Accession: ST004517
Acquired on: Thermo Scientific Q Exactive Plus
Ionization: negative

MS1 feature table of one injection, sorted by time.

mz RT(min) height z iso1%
579.4990 15.43 9.5e4 1 41
483.3147 15.43 8.6e4 1 30
281.2484 15.43 8.6e4 1 18
337.2053 15.44 3.0e5 1 17
393.2776 15.45 1.1e5 1 23
457.2261 15.46 2.1e5 1 30
124.0015 15.46 1.4e5 - -
106.0410 15.47 1.1e6 1 5
84.9906 15.47 1.8e5 - -
107.0362 15.47 9.3e4 - -
145.0518 15.47 8.8e4 - -
101.9808 15.49 1.6e5 - -
191.0074 15.50 1.8e5 1 7
124.0014 15.50 3.9e5 - -
116.9283 15.51 4.1e5 - -
169.0253 15.54 4.5e5 - -
106.0409 15.55 3.5e5 - -
134.8946 15.61 1.9e5 - -
457.2259 15.64 1.1e6 1 30
393.2776 15.64 1.7e5 1 25
369.1736 15.64 1.3e5 1 22
116.9207 15.65 4.9e5 - -
113.9261 15.65 2.1e5 - -
116.9284 15.66 3.1e5 - -
98.9391 15.66 1.1e5 - -
99.9257 15.67 2.7e5 - -
106.0409 15.71 1.0e6 1 5
169.0253 15.71 3.9e5 - -
124.0014 15.72 3.4e5 1 3
423.3266 15.72 1.5e5 1 34
89.0243 15.72 8.9e4 - -
90.0096 15.75 1.5e5 - -
131.0360 15.75 1.0e5 - -
145.0516 15.75 8.5e4 - -
169.0254 15.77 4.2e5 - -
191.0074 15.77 1.5e5 - -
113.9260 15.77 1.3e5 - -
106.0409 15.79 9.7e5 1 6
113.9261 15.79 1.2e5 - -
84.9906 15.82 1.2e5 - -
169.0254 15.85 3.9e5 - -
116.9284 15.85 2.9e5 - -
511.3096 15.88 1.2e5 1 31
183.9342 15.88 6.8e5 1 2
116.9284 15.88 3.7e5 - -
99.9257 15.88 2.9e5 1 5
113.9261 15.88 2.0e5 - -
98.9391 15.88 1.1e5 - -
117.9190 15.88 1.1e5 - -
106.0409 15.89 5.2e5 - -
84.9906 15.89 1.1e5 - -
106.0409 15.92 5.8e5 1 5
113.9261 15.93 1.4e5 - -
84.9906 15.93 1.2e5 - -
169.0254 15.96 4.7e5 1 7
106.0409 15.97 9.8e5 1 5
251.9479 15.98 8.6e4 - -
196.0362 15.98 2.1e5 1 7
106.0409 16.00 6.9e5 - -
90.0096 16.00 1.6e5 - -
327.2903 16.02 3.5e5 1 20
84.9906 16.02 1.1e5 - -
124.0014 16.04 2.9e5 - -
113.9261 16.04 1.8e5 - -
84.9906 16.05 1.2e5 - -
106.0410 16.06 7.0e5 - -
116.9283 16.06 5.8e5 - -
116.9207 16.08 8.5e5 1 7
145.9235 16.08 5.2e5 1 9
113.9261 16.08 3.9e5 - -
525.3251 16.08 3.6e5 1 35
692.6191 16.08 2.0e5 1 50
573.4519 16.08 1.8e5 1 41
666.6035 16.08 1.6e5 1 45
101.9336 16.09 7.8e5 1 5
383.1891 16.09 5.9e5 1 24
465.3039 16.09 5.7e5 1 30
99.9257 16.09 5.6e5 1 8
98.9391 16.09 3.2e5 - -
403.2850 16.09 2.8e5 1 23
231.9315 16.09 2.2e5 - -
339.1996 16.09 1.2e5 1 19
714.5071 16.09 1.2e5 1 54
265.1478 16.09 1.1e5 1 15
90.0097 16.09 1.1e5 - -
591.3897 16.10 5.1e5 1 37
183.9342 16.12 8.8e5 - -
106.0409 16.12 8.7e5 - -
184.9343 16.13 9.3e4 - -
145.0519 16.14 2.6e5 1 6
131.0363 16.14 1.8e5 1 6
90.0097 16.14 1.4e5 - -
83.0251 16.14 1.3e5 - -
130.0410 16.14 8.9e4 - -
355.2853 16.18 1.9e5 1 22
98.9391 16.18 9.7e4 - -
106.0410 16.21 1.7e5 - -
169.0254 16.24 4.3e5 - -
84.9906 16.24 1.3e5 - -
98.9391 16.28 9.5e4 - -
113.9261 16.29 1.7e5 - -
106.0410 16.30 9.7e5 - -
619.4211 16.30 1.8e5 1 39
658.4322 16.30 9.3e4 1 42
113.9261 16.33 1.6e5 - -
106.0409 16.34 1.1e6 - -
196.0363 16.37 1.9e5 1 8
90.0097 16.38 1.1e5 - -
131.0363 16.38 9.8e4 - -
605.4054 16.38 9.4e4 1 34
98.9391 16.38 9.2e4 - -
169.0254 16.40 3.9e5 - -
124.0015 16.42 3.6e5 - -
83.0250 16.42 1.1e5 - -
116.9283 16.43 2.5e5 - -
169.0254 16.45 4.1e5 - -
84.9906 16.48 1.6e5 - -
131.0363 16.48 8.9e4 - -
116.9284 16.51 3.9e5 - -
98.9391 16.51 1.1e5 - -
145.9235 16.56 2.2e5 - -
117.9190 16.56 1.0e5 - -
145.0519 16.56 9.3e4 - -
89.0244 16.56 8.9e4 - -
90.0097 16.59 1.2e5 - -
489.2528 16.60 1.1e5 1 38
84.0090 16.61 1.1e6 1 4
106.0409 16.61 8.5e5 - -
443.2472 16.63 1.8e5 1 37
528.2637 16.63 1.0e5 1 30
169.0254 16.64 4.2e5 - -
106.0410 16.68 6.0e5 - -
101.9338 16.69 2.5e5 - -
251.9480 16.71 1.4e5 - -
106.0410 16.72 6.4e5 - -
116.9284 16.73 3.3e5 - -
607.4212 16.74 1.8e5 1 37
646.4319 16.74 9.3e4 1 39
145.9235 16.75 2.5e5 - -
106.0409 16.76 7.1e5 - -
113.9261 16.76 2.2e5 - -
90.0096 16.76 1.4e5 - -
131.0363 16.76 8.2e4 - -
116.9283 16.77 3.8e5 - -
169.0254 16.77 3.7e5 - -
98.9391 16.77 1.3e5 - -
106.0409 16.80 8.9e5 1 5
169.0254 16.81 3.7e5 - -
98.9391 16.85 1.3e5 - -
106.0410 16.86 5.3e5 - -
145.9235 16.88 2.5e5 - -
619.4208 16.89 1.2e5 1 42
116.9284 16.90 3.7e5 - -
113.9261 16.91 2.2e5 - -
131.0361 16.92 1.5e5 - -
116.9284 16.93 4.4e5 - -
99.9257 16.93 3.9e5 1 6
609.5570 16.93 9.2e4 1 44
98.9391 16.94 1.4e5 - -
89.0244 16.94 9.2e4 - -
145.0518 16.97 1.4e5 - -
131.0362 16.97 1.2e5 - -
116.0253 16.97 9.5e4 - -
83.0251 16.97 8.7e4 - -
648.5680 16.99 1.0e5 1 48
124.0015 17.06 7.5e5 1 3
191.0074 17.06 3.6e5 - -
98.9391 17.08 1.3e5 - -
581.5146 17.08 8.8e4 1 35
98.9391 17.11 1.5e5 - -
355.3215 17.13 1.2e5 1 23
98.9391 17.14 1.6e5 - -
131.0363 17.15 9.6e4 - -
106.0409 17.17 1.0e6 - -
84.0090 17.17 9.3e5 - -
116.9283 17.17 4.8e5 - -
84.0090 17.22 1.1e6 - -
173.9783 17.22 8.9e4 1 6
411.2205 17.22 8.7e4 1 22
84.9906 17.23 4.1e5 - -
139.9444 17.23 3.0e5 - -
298.0055 17.23 1.6e5 - -
251.9217 17.23 1.4e5 - -
152.9780 17.23 1.0e5 - -
151.9964 17.24 1.1e5 1 6
89.0243 17.24 1.0e5 - -
116.9283 17.25 5.2e5 - -
106.0410 17.27 4.8e5 - -
98.9391 17.27 1.8e5 - -
99.9258 17.28 4.2e5 - -
661.4509 17.28 9.4e4 - -
621.4365 17.30 5.8e5 1 42
660.4475 17.30 2.4e5 - -
116.9283 17.32 4.7e5 - -
117.9189 17.32 1.8e5 - -
116.9208 17.33 7.0e5 1 7
106.0409 17.33 6.5e5 1 12
145.9235 17.33 3.6e5 - -
90.0097 17.33 8.7e4 - -
98.9391 17.34 1.9e5 - -
131.0363 17.35 1.1e5 - -
116.9283 17.35 4.8e5 - -
106.0409 17.38 6.2e5 1 6
84.9906 17.38 4.6e5 - -
116.9283 17.39 5.3e5 - -
101.9337 17.39 3.6e5 - -
139.9444 17.39 2.9e5 - -
84.0090 17.40 6.8e5 - -
691.5625 17.44 1.2e5 1 43
485.2726 17.44 8.3e4 1 32
80.0117 17.44 1.0e5 - -
80.0118 17.51 1.6e5 - -
84.9907 17.51 5.8e5 - -
106.0410 17.51 2.4e5 1 7
557.4571 17.52 1.8e5 - -
115.9181 17.53 1.1e5 - -
653.5471 17.54 9.5e4 1 34
151.9964 17.55 1.8e5 - -
84.9907 17.55 6.7e5 - -
84.0090 17.55 4.9e5 - -
191.0074 17.57 7.0e5 1 7
84.9907 17.57 7.3e5 - -
151.9965 17.57 2.3e5 - -
90.0097 17.57 1.2e5 - -
106.0410 17.59 4.0e5 - -
116.9284 17.62 6.4e5 - -
139.9445 17.62 3.9e5 - -
184.9344 17.62 1.4e5 - -
116.9208 17.62 6.7e5 - -
101.9338 17.69 4.8e5 - -
84.0091 17.69 7.3e5 - -
116.9284 17.69 6.1e5 - -
106.0410 17.71 1.1e6 - -
84.0090 17.71 8.1e5 - -
106.0410 17.75 8.9e5 - -
90.0097 17.75 8.2e4 - -
169.0254 17.75 2.3e5 - -
196.0363 17.75 1.8e5 - -
101.9338 17.76 4.7e5 - -
139.9445 17.76 3.5e5 - -
84.9906 17.77 6.9e5 - -
84.9907 17.80 7.0e5 - -
116.9284 17.81 6.2e5 - -
98.9391 17.81 2.3e5 - -
84.0090 17.82 8.4e5 - -
98.9391 17.84 2.5e5 - -
145.0518 17.84 9.2e4 - -
90.0097 17.87 1.1e5 - -
131.0363 17.87 9.1e4 - -
116.9208 17.88 7.2e5 - -
84.0090 17.93 9.1e5 - -
84.9907 17.94 7.6e5 1 1
106.0409 17.95 8.1e5 1 4
139.9445 17.95 4.1e5 1 3
151.9964 17.97 2.7e5 - -
298.0056 17.98 3.1e5 1 10
405.0038 17.98 1.5e5 1 13
212.9893 17.98 1.3e5 1 6
251.9480 17.98 1.2e5 - -
142.9675 17.98 1.2e5 1 5
145.9835 17.98 9.9e4 - -
116.9208 17.99 1.0e6 1 11
326.9822 17.99 3.7e5 1 9
173.9784 17.99 3.2e5 - -
258.9948 17.99 2.3e5 1 8
365.9930 17.99 2.0e5 - -
84.9907 18.01 1.0e6 - -
152.9781 18.01 4.8e5 - -
251.9218 18.01 2.7e5 - -
394.9694 18.01 2.4e5 - -
212.9372 18.01 1.7e5 - -
462.9571 18.01 1.4e5 - -
241.9659 18.01 1.1e5 - -
312.8362 18.02 1.1e6 1 20
229.9010 18.02 1.1e6 - -
113.9262 18.02 8.5e5 - -
142.9290 18.02 8.5e5 - -
139.9445 18.02 7.0e5 - -
168.9866 18.02 5.9e5 - -
93.0094 18.02 5.4e5 - -
117.9191 18.02 4.8e5 - -
132.9233 18.02 4.6e5 - -
98.9491 18.02 4.3e5 - -
135.9710 18.02 4.3e5 - -
200.8589 18.02 4.3e5 - -
184.9344 18.02 3.6e5 - -
185.9112 18.02 3.4e5 - -
125.9288 18.02 3.0e5 - -
109.9339 18.02 3.0e5 - -
248.9731 18.02 2.8e5 - -
118.0046 18.02 2.7e5 - -
372.9488 18.02 2.2e5 - -
121.0043 18.02 1.7e5 - -
181.9400 18.02 1.5e5 - -
97.9313 18.02 1.3e5 - -
440.9363 18.02 1.3e5 - -
275.9851 18.02 1.1e5 - -
343.9725 18.02 1.0e5 - -
411.9600 18.02 1.0e5 - -
185.9328 18.02 9.0e4 - -
197.9632 18.03 1.1e6 - -
102.9320 18.03 1.0e6 - -
212.9109 18.03 8.0e5 - -
479.2837 18.03 7.6e5 1 28
135.8947 18.03 7.4e5 - -
280.8983 18.03 4.9e5 - -
309.1742 18.03 3.1e5 - -
96.9601 18.03 2.4e5 - -
137.8918 18.03 2.4e5 - -
110.9758 18.03 2.2e5 - -
225.0130 18.03 1.7e5 - -
536.3051 18.03 1.5e5 - -
103.9764 18.03 1.3e5 - -
124.9967 18.03 1.2e5 - -
122.9757 18.03 8.6e4 - -
293.1794 18.04 1.1e6 1 14
745.5025 18.04 8.9e5 1 40
311.1687 18.04 8.8e5 1 20
119.9469 18.04 8.2e5 - -
280.6262 18.04 4.4e5 - -
794.5324 18.04 3.7e5 1 58
296.8904 18.04 3.4e5 - -
297.1531 18.04 3.2e5 - -
762.5572 18.04 3.1e5 1 56
121.9440 18.04 3.0e5 - -
141.9677 18.04 2.8e5 - -
163.8974 18.04 2.6e5 - -
497.2947 18.04 2.6e5 1 27
479.3200 18.04 2.6e5 - -
119.9075 18.04 2.4e5 - -
270.9427 18.04 2.2e5 - -
298.8874 18.04 2.0e5 - -
337.2055 18.04 1.9e5 - -
493.3355 18.04 1.9e5 1 40
321.2107 18.04 1.8e5 - -
509.3306 18.04 1.6e5 - -
230.9004 18.04 1.6e5 - -
256.9974 18.04 1.6e5 - -
495.2789 18.04 1.5e5 - -
812.5434 18.04 1.5e5 - -
118.9269 18.04 1.3e5 - -
353.2000 18.04 1.3e5 - -
381.2318 18.04 1.2e5 - -
165.8944 18.04 1.0e5 - -
433.3452 18.04 1.0e5 1 44
521.3306 18.04 1.0e5 - -
906.6874 18.04 9.7e4 - -
483.3146 18.04 8.9e4 - -
778.5367 18.04 8.8e4 - -
507.3148 18.04 8.7e4 - -
355.9589 18.06 1.1e6 - -
287.9715 18.06 1.0e6 - -
442.8940 18.06 1.0e6 - -
187.9420 18.06 8.5e5 - -
104.9538 18.06 8.1e5 - -
510.8815 18.06 7.9e5 - -
151.9965 18.06 7.2e5 - -
423.9464 18.06 7.2e5 - -
491.9338 18.06 6.4e5 - -
308.9162 18.06 6.1e5 - -
170.9443 18.06 5.0e5 - -
219.9839 18.06 4.7e5 - -
493.2937 18.06 4.6e5 1 27
467.2780 18.06 4.5e5 1 26
240.9289 18.06 4.5e5 - -
782.5180 18.06 4.4e5 1 40
559.9212 18.06 4.4e5 - -
740.5236 18.06 4.2e5 1 51
333.9381 18.06 4.1e5 - -
232.9313 18.06 3.8e5 1 18
108.0066 18.06 3.8e5 - -
533.2919 18.06 3.4e5 1 36
220.9657 18.06 3.3e5 - -
401.9252 18.06 2.9e5 - -
1020.7883 18.06 2.7e5 - -
129.9364 18.06 2.5e5 - -
265.9507 18.06 2.4e5 - -
345.9301 18.06 2.2e5 - -
469.9135 18.06 2.1e5 - -
509.2910 18.06 1.7e5 1 26
432.8652 18.06 1.7e5 - -
229.9373 18.06 1.6e5 - -
172.9412 18.06 1.5e5 - -
601.2793 18.06 1.3e5 - -
738.5078 18.06 1.2e5 - -
128.9597 18.06 1.1e5 - -
1034.8048 18.06 9.7e4 - -
97.4393 18.06 9.7e4 - -
333.1353 18.06 9.3e4 - -
357.8778 18.06 9.0e4 - -
184.9160 18.06 8.8e4 - -
188.9419 18.06 8.4e4 - -
299.9192 18.07 1.0e6 - -
328.9038 18.07 7.0e5 - -
396.8910 18.07 6.6e5 - -
173.9262 18.07 6.0e5 - -
367.9063 18.07 5.0e5 - -
464.8785 18.07 3.3e5 - -
435.8935 18.07 3.2e5 - -
330.8993 18.07 2.7e5 - -
